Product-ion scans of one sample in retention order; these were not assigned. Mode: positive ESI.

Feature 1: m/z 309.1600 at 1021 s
295.2119=6%;291.3203=20%;231.1537=100%;217.1218=32%;205.0872=61%;193.1705=11%;181.2260=13%;129.1128=13%;105.1060=12%

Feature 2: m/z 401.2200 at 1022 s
384.1867=16%;383.2198=100%;373.4274=5%;369.2372=13%;366.3229=6%;365.3340=12%;355.2026=5%;345.1731=10%;343.2627=5%;341.2840=10%;323.2996=5%;301.1512=8%;300.2429=7%;299.2349=4%;287.2182=5%;283.2709=4%;267.0649=6%;265.1341=4%;220.9845=5%

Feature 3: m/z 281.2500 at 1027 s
263.2904=100%;245.2522=38%;221.2532=5%;197.1972=4%;193.0968=6%;183.1704=4%;179.1270=5%;161.0845=11%;125.0826=6%;111.1295=6%;97.1313=9%

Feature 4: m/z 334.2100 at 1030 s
317.2933=43%;316.2476=100%;306.3037=11%;302.1911=12%;299.2633=7%;290.3151=15%;288.2914=8%;278.1245=7%;276.2246=6%;273.8868=5%;264.2619=5%;236.1708=10%;222.1735=5%;220.1797=4%;214.2195=7%;198.2287=5%;183.2354=7%;171.1242=6%;169.1548=12%;157.1783=9%;149.0692=9%;97.1156=7%

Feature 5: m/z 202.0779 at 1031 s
200.0876=7%;199.0803=12%;185.1384=31%;184.1378=100%;183.1101=6%;142.0705=45%;141.1076=60%;139.0758=11%;128.1078=17%

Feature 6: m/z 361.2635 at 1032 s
345.3237=9%;344.3210=30%;343.2773=100%;333.2965=9%;329.3035=5%;326.2476=8%;325.2866=9%;319.2080=7%;315.3934=6%;305.2021=16%;301.2773=10%;287.1512=15%;285.2767=4%;283.1991=18%;263.2715=7%;259.1388=7%;243.2257=7%;241.1860=4%;231.2375=5%;223.2017=6%;207.2251=9%;179.1744=5%

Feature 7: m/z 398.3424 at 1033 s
381.3255=66%;380.3144=100%;366.3636=13%;363.2953=11%;362.3401=12%;357.1972=26%;354.3921=10%;353.2917=9%;352.2908=13%;342.2374=11%;340.2959=13%;339.3307=38%;338.2203=27%;324.2518=17%;311.2322=7%;299.1941=24%;298.2693=30%;297.2360=26%;278.1629=9%;276.2411=8%;247.2303=8%;220.1678=8%

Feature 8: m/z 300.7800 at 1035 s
300.7791=87%;291.7643=6%;264.2344=12%;263.7329=38%;141.1465=8%;140.1433=100%

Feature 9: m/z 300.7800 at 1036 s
291.8938=30%;283.2841=6%;263.8839=66%;221.2184=5%;181.1251=12%;141.1334=8%;140.0986=100%

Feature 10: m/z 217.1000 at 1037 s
215.1873=9%;199.9691=13%;199.1021=100%;189.1915=25%;176.0521=30%;175.1576=31%;173.1913=30%;171.2239=9%;159.1717=6%;158.0120=42%;157.1703=96%;155.0568=34%;145.1770=7%;143.1831=7%;133.0717=26%;129.1042=12%;121.1242=7%;119.1436=15%;106.9814=7%;105.0926=11%

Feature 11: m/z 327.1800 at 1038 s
327.1846=19%;310.1851=5%;309.1528=100%;299.1243=4%;281.1591=4%;267.2093=8%;253.0901=4%;251.1054=11%;249.0923=76%;231.1588=20%;223.0069=21%;221.0526=18%;217.1104=5%;209.1180=10%;207.0750=90%;205.0407=56%;193.0598=11%;163.1465=5%;135.0425=6%;129.1369=7%;105.0105=30%

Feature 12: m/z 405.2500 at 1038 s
375.2514=53%;321.1917=9%;303.1816=100%;291.1941=20%;167.0854=4%

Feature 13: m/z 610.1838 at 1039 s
418.9952=17%;415.0364=9%;400.9847=24%;355.0698=100%;344.9762=18%;299.0617=50%;285.0096=98%;281.0511=25%;266.9990=11%;239.0948=33%;225.0430=7%;221.0842=50%;167.0556=15%;149.0448=44%

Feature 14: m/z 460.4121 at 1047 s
460.4137=100%;445.4138=9%;443.3168=34%;442.2851=53%;428.2296=6%;425.4209=5%;415.4378=5%;405.2805=5%;404.3645=59%;403.2955=11%;402.3554=6%;400.2782=7%;349.3861=4%;348.3273=99%;341.2874=14%;340.2365=31%;339.2982=6%;323.2917=4%;322.2739=6%;321.3187=31%;205.1484=5%;193.1056=4%

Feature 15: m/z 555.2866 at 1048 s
546.9250=9%;538.4355=17%;537.4127=100%;536.5413=17%;525.4744=6%;523.1451=10%;519.3232=8%;497.4519=20%;496.4481=9%;495.4293=14%;480.9447=6%;479.3808=17%;470.1707=5%;467.5353=5%;463.3794=21%;457.0289=6%;455.3513=5%;453.3411=5%;437.3513=4%;411.2683=6%;369.2360=7%;325.2301=4%

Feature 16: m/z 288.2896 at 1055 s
288.2932=100%;271.1665=31%;270.3403=28%;253.2762=3%;246.2162=2%;244.1684=2%;243.3014=4%;233.0757=2%;232.1873=3%;229.2521=3%;228.0873=5%;218.2353=6%;217.1821=2%;203.1768=5%;186.2096=2%;178.1584=3%;175.1722=2%;166.1274=3%;150.1955=3%;149.1084=2%;123.0950=2%;106.0841=24%

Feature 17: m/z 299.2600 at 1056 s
281.1322=41%;271.2819=7%;221.1225=10%;221.0959=30%;220.1214=6%;207.1074=9%;207.0811=5%;206.1049=7%;203.0852=11%;195.1074=6%;194.1049=5%;193.1006=9%;181.0642=6%;167.0852=17%;105.0335=100%;92.0575=17%;91.0543=21%

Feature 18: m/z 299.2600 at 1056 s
299.2591=14%;282.2029=5%;281.1745=74%;263.3122=27%;221.1494=100%;220.1313=39%;206.1441=6%;197.1680=5%;195.0964=6%;193.1563=6%;183.0865=11%;182.0964=4%;181.1769=6%;142.1019=6%;105.0876=20%

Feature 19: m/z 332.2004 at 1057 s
315.2166=100%;314.2769=68%;304.3115=6%;300.1185=5%;297.2079=19%;296.3022=11%;290.2824=29%;277.0448=6%;276.1712=79%;269.1205=6%;255.2286=6%;254.1321=12%;245.0718=5%;228.2040=5%;219.2343=14%;216.2576=6%;210.1776=6%;193.1753=8%;186.0745=5%;184.1949=7%;129.0325=9%;117.1195=5%

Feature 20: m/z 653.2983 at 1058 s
635.4700=4%;597.3528=100%;579.3484=10%;541.3016=20%

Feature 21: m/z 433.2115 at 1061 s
424.9355=5%;416.2582=14%;415.2447=100%;405.2686=5%;397.2856=8%;377.1534=9%;373.2417=4%;339.3358=4%;326.1321=6%;322.8672=19%;320.8863=33%;318.9835=5%;313.1599=28%;312.2195=5%;311.1568=8%;309.2244=20%;209.0397=8%;207.0977=8%;193.1007=5%;104.9961=21%

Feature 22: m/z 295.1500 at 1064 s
277.2492=21%;217.1225=100%;167.0555=5%;91.0264=10%

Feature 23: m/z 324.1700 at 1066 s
307.3083=4%;306.2557=34%;305.2317=15%;296.3479=9%;282.1396=4%;246.1285=20%;245.1872=20%;233.1704=21%;232.1646=100%;231.2143=4%;220.1838=14%;219.2021=8%;206.2314=5%

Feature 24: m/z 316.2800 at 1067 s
299.2318=15%;298.2103=62%;238.1158=5%;196.0941=100%;195.0997=68%;118.1511=6%;117.0546=9%

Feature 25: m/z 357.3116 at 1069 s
357.3072=13%;340.1450=15%;339.2358=100%;321.2516=12%;311.1604=4%;301.2313=24%;283.2163=11%;279.1258=5%;265.2870=10%;263.1843=5%;239.1636=5%;237.1089=22%;236.1100=12%;235.2575=6%;233.1486=5%;220.2094=4%;219.1577=21%;193.1442=5%;105.0857=5%

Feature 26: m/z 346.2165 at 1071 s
331.3327=14%;329.2805=29%;328.2064=48%;311.2377=100%;290.2272=16%;252.2073=8%;233.1583=15%;228.2304=12%;227.2274=5%;226.2018=7%;207.1189=86%;205.2091=13%;167.2005=5%

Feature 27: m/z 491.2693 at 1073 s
473.2830=11%;455.3108=4%;417.2182=100%;363.2748=5%;363.1727=8%;361.1563=48%;305.0938=6%;136.0523=4%;105.0333=10%

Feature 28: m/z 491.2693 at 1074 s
474.3220=7%;473.3469=100%;472.5128=4%;455.4033=13%;435.2495=21%;419.3332=4%;417.3206=21%;378.3757=5%

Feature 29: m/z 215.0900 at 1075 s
215.2206=2%;215.1770=1%;215.1403=3%;215.1185=1%;215.0858=100%;215.0536=1%;215.0435=1%;215.0354=1%;215.0250=1%;215.0155=1%;215.0059=1%;214.2169=10%;214.0755=3%

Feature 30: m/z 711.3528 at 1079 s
711.3619=100%;706.0807=6%;653.2989=31%;403.7540=7%;351.8711=5%;337.2057=9%;264.2664=7%;264.2460=4%;255.9040=5%;252.0683=5%;139.8387=5%;121.1016=7%

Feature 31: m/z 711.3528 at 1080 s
694.7053=28%;693.6243=100%;692.7761=44%;679.4961=13%;678.7438=11%;675.6741=18%;674.6289=13%;664.6780=9%;653.4519=85%;652.5978=28%;651.5403=29%;650.4572=13%;648.7076=14%;637.7573=10%;635.7050=18%;613.5243=23%;612.4794=10%;609.4515=9%;582.5213=15%;581.5324=22%;535.7696=9%;433.3232=11%

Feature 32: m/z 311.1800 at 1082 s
293.2889=18%;255.1601=9%;233.1431=100%;219.1936=9%;207.1373=32%;205.1186=31%;195.1332=5%;193.0847=5%;181.0725=16%;167.0677=13%;107.0768=5%;105.0565=19%

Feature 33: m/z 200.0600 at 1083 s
182.0204=9%;181.0493=5%;158.9884=5%;158.0626=100%;140.1183=24%;139.1237=17%

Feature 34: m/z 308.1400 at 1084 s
291.3235=18%;290.2882=100%;278.2924=17%;276.2736=13%;275.2866=21%;264.2724=21%;252.2628=14%;230.1494=41%;229.1346=38%;222.1955=8%;209.2070=14%;207.2075=11%;205.2326=13%;194.2429=9%;193.2283=14%;190.2168=44%;188.2317=15%;185.9847=9%;185.1629=14%;174.2060=12%;168.1667=10%;149.1593=9%

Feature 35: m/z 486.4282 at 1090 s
486.4339=79%;477.4496=7%;470.2435=7%;469.4206=75%;468.3375=53%;454.3823=11%;451.4198=14%;450.4727=8%;441.4019=12%;428.2787=7%;375.4387=12%;374.4041=100%;373.4087=15%;366.3928=6%;365.2910=7%;360.2837=28%;359.3168=21%;357.2994=10%;355.4117=8%;348.3905=8%;347.4203=26%;292.3070=13%

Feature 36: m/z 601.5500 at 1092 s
489.4982=52%;488.4971=100%;487.4862=27%;462.5097=26%;461.4778=50%;460.4692=14%

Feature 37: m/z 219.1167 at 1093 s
201.1880=46%;191.1976=9%;177.1948=8%;173.0808=13%;159.0051=10%;151.1127=4%;149.1230=6%;145.1831=4%;141.1280=46%;135.0266=20%;123.1581=5%;91.0799=100%

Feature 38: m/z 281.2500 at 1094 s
263.2329=100%;245.2204=22%;235.2413=19%;169.1612=7%

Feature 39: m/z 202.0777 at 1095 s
200.1315=16%;185.1387=49%;184.1371=82%;177.1673=5%;168.1834=6%;160.0490=10%;159.1393=34%;143.1553=14%;142.1099=64%;141.1129=100%;72.0574=5%

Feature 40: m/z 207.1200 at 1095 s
207.1169=66%;179.0856=8%;129.0699=62%;91.0543=100%

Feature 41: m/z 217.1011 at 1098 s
215.1731=10%;214.1373=7%;199.1951=53%;189.1964=17%;176.0708=20%;175.2214=23%;173.1628=17%;161.1957=8%;158.9449=9%;157.9445=29%;157.0391=100%;155.0684=14%;133.1251=13%;129.8913=6%;129.0687=28%;95.0916=6%

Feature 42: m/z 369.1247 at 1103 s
351.2388=37%;350.4312=9%;327.1013=7%;313.1307=35%;291.1517=100%;249.2130=8%;247.0970=5%;235.1357=12%

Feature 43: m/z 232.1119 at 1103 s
232.1120=100%;216.0932=1%

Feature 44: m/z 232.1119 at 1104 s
230.1429=5%;229.0507=17%;228.2241=10%;217.1099=7%;215.1383=100%;214.1513=40%;213.2352=45%;209.2500=7%;203.0357=4%;197.1592=11%;190.1310=33%;189.1458=7%;187.1341=10%;172.1177=12%;169.1319=6%;167.0771=5%;161.0484=7%;152.9921=12%;149.0879=5%;135.1275=11%;115.0673=5%;81.1085=7%

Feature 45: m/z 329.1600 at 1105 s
312.2334=8%;311.2026=54%;273.1419=26%;269.2064=8%;268.2584=22%;253.0237=7%;251.1173=11%;225.1308=4%;209.0732=100%;208.1404=6%;207.1122=18%;197.0803=5%;193.0897=5%;191.2249=4%;187.1356=4%;131.0841=8%;105.0300=6%

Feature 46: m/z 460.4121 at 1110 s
443.3829=84%;442.3276=53%;428.3994=6%;425.3242=7%;415.4341=4%;405.2344=5%;404.3459=6%;354.3347=7%;349.3031=6%;348.3179=100%;341.3373=8%;340.3249=26%;322.2013=7%;321.3757=26%;220.1584=7%;140.1733=7%

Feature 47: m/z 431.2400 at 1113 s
413.2666=64%;395.2745=5%;375.2327=6%;353.2053=30%;343.0384=5%;340.2806=5%;335.1851=26%;327.2020=7%;320.9174=19%;318.9287=10%;311.1680=31%;310.1677=5%;309.1491=28%;293.1452=9%;237.1125=100%;233.0975=7%;223.1228=22%;221.1794=10%;219.1003=5%;207.0647=17%;193.0490=8%;116.9941=15%

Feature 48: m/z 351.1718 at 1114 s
334.3765=11%;333.2979=100%;324.3725=5%;323.3756=5%;319.3620=7%;315.3607=15%;305.3008=6%;295.2266=5%;293.2322=5%;277.3285=9%;273.1915=13%;263.2956=5%;259.2543=5%;247.2241=12%;231.1849=7%;229.2812=6%;207.2473=5%;195.1736=4%;193.0560=7%;167.1872=5%;137.1607=4%;120.1378=5%

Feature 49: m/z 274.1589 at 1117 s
257.1871=16%;256.3012=100%

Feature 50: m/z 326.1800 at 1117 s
326.1815=100%;284.2947=6%;248.0785=13%;247.0753=7%;235.1265=35%;234.1203=68%;233.1157=61%;232.1121=12%;206.1042=3%;157.0841=3%;106.0369=10%;105.0335=24%;92.0576=5%;91.0543=8%

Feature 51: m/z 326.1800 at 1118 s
308.1748=28%;248.1154=40%;247.1198=15%;235.1628=12%;234.1323=100%;233.1244=84%;232.0854=26%;222.1422=6%;221.1025=5%;220.1935=4%;206.1378=12%;205.1404=5%;105.0708=10%

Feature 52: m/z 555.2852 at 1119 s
538.4710=28%;537.3965=100%;536.6715=32%;527.4301=7%;523.3930=8%;519.4013=8%;511.3585=7%;510.3503=10%;499.3278=23%;497.5042=20%;495.4878=14%;481.4336=8%;470.3788=16%;463.3413=7%;454.9838=11%;451.2989=8%;435.1096=7%;414.4612=24%;387.3392=16%;355.3820=13%;354.3864=32%;198.9807=9%

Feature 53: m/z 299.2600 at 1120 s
282.3270=15%;281.2608=100%;271.3281=19%;270.3372=5%;263.2392=61%;245.2398=12%;221.2100=25%;220.1331=10%;199.2118=5%;197.2239=5%;171.2135=5%;169.2043=4%;115.0655=8%

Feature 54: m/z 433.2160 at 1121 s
415.2996=100%;323.0270=5%;321.0051=7%;313.2025=6%;309.1975=8%;105.0324=13%

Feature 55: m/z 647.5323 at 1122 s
629.5715=15%;600.6317=32%;535.4917=100%;526.5551=10%;508.4787=66%;396.3298=5%

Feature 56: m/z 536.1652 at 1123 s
415.0367=43%;359.0287=15%;344.9765=20%;341.0177=7%;299.0619=100%;281.0513=52%;239.0950=7%;223.0637=10%;221.0842=9%;167.0555=16%;149.0449=47%

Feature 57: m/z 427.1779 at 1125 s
418.7205=9%;410.3911=22%;409.4308=100%;391.3647=10%;386.2149=98%;381.4220=12%;371.3035=10%;369.3101=8%;367.2037=58%;349.2638=43%;335.2534=10%;323.2216=53%;315.2088=32%;308.1991=8%;307.1757=84%;297.3115=16%;287.1565=19%;269.2015=86%;207.1841=13%;193.1760=10%;185.1311=14%;128.9818=12%

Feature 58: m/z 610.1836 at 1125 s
418.9951=8%;415.0363=10%;400.9848=11%;355.0699=100%;344.9764=5%;299.0618=23%;285.0097=27%;281.0512=11%;239.0948=16%;221.0843=23%;167.0555=5%;149.0450=15%

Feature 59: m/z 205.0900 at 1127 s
203.0858=78%;177.1274=60%;177.0919=52%;149.1325=64%;135.1166=52%;135.0805=100%

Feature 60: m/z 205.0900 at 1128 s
203.0156=11%;202.0553=21%;201.1649=34%;199.0780=7%;188.1190=5%;187.1948=62%;164.1635=6%;163.1687=50%;148.9839=100%;145.1270=9%;135.0421=65%

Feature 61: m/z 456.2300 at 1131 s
439.4223=43%;438.4178=100%;437.3885=10%;424.4902=9%;421.3151=18%;413.3091=6%;411.3833=13%;397.3773=6%;396.3456=11%;392.4814=7%;382.2558=7%;378.3123=6%;370.6647=7%;367.3534=6%;365.2482=6%;352.2844=6%;337.2842=10%;336.2826=14%;334.2267=6%;321.3208=6%;300.3380=6%;235.2385=6%

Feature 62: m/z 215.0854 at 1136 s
215.0858=100%;187.1118=1%

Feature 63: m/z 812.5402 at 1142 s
794.6506=5%;725.6250=100%;714.6580=44%;645.8135=5%;627.6240=47%;605.6425=87%;207.9336=73%

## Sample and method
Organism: Homo sapiens
Mass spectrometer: LTQ Orbitrap Velos
Preparation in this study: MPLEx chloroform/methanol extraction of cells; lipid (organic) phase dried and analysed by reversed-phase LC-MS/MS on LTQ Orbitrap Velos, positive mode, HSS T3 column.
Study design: Lipidomics of primary human airway epithelial cells infected with recombinant icMERS-CoV or mock-treated, sampled over a 0 to 48 h time course. The design compares infected with time-matched mock cells to define the host lipid response.
Sample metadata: material: primary human airway epithelial cells; treatment: icMERS-CoV infection; extract: MPLEx chloroform/methanol, lipid phase; method: lipidomics, positive mode, LC-MS/MS, LTQ Orbitrap Velos; time: 12 h
Project: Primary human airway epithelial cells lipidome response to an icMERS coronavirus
